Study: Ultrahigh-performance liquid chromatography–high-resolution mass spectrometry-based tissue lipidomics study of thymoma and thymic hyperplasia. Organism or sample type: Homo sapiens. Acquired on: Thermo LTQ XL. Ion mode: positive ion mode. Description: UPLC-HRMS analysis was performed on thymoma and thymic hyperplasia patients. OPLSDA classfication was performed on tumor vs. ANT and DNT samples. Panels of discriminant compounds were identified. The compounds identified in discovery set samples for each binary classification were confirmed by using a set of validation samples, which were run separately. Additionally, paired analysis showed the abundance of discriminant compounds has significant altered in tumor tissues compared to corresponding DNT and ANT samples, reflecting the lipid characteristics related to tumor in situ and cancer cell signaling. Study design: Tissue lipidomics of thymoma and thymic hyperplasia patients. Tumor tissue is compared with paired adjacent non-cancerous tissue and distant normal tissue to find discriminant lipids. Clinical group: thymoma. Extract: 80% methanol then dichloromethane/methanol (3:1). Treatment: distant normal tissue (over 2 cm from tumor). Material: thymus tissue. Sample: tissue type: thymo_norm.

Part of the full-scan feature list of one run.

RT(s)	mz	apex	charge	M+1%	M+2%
862	119.089	4.8e3	-	-	-
862	745.595	4.5e3	-	-	-
863	919.744	4.8e3	-	-	-
863	259.966	4.0e3	-	-	-
864	752.639	1.3e4	1	59	-
864	778.668	4.9e3	-	-	-
865	846.620	2.7e4	1	50	19
865	494.565	6.7e3	-	-	-
865	741.642	4.5e3	-	-	-
865	151.097	4.2e3	-	-	-
865	471.415	4.0e3	-	-	-
866	790.688	2.9e4	1	23	-
866	827.698	2.5e4	1	47	17
866	429.391	7.4e3	-	-	-
866	686.438	4.3e3	-	-	-
867	801.615	5.9e3	-	-	-
867	523.600	5.1e3	-	-	-
867	161.071	4.4e3	-	-	-
867	194.118	4.3e3	-	-	-
867	898.727	4.1e3	-	-	-
868	238.096	6.2e3	-	-	-
868	174.055	4.7e3	-	-	-
868	962.766	4.2e3	-	-	-
868	280.264	4.1e3	-	-	-
869	608.597	1.8e4	1	40	-
869	338.330	1.1e4	-	-	-
869	801.648	7.0e3	1	65	-
869	771.610	6.9e3	-	-	-
869	755.622	5.3e3	-	-	-
869	593.596	4.8e3	-	-	-
869	284.331	4.3e3	-	-	-
870	823.664	9.9e3	-	-	-
871	710.517	7.0e3	-	-	-
871	833.709	6.5e3	-	-	-
871	719.628	6.3e3	-	-	-
871	846.679	4.1e3	-	-	-
872	878.697	1.4e4	1	61	-
872	871.645	9.3e3	1	58	-
872	199.962	9.2e3	-	-	-
872	966.319	5.4e3	-	-	-
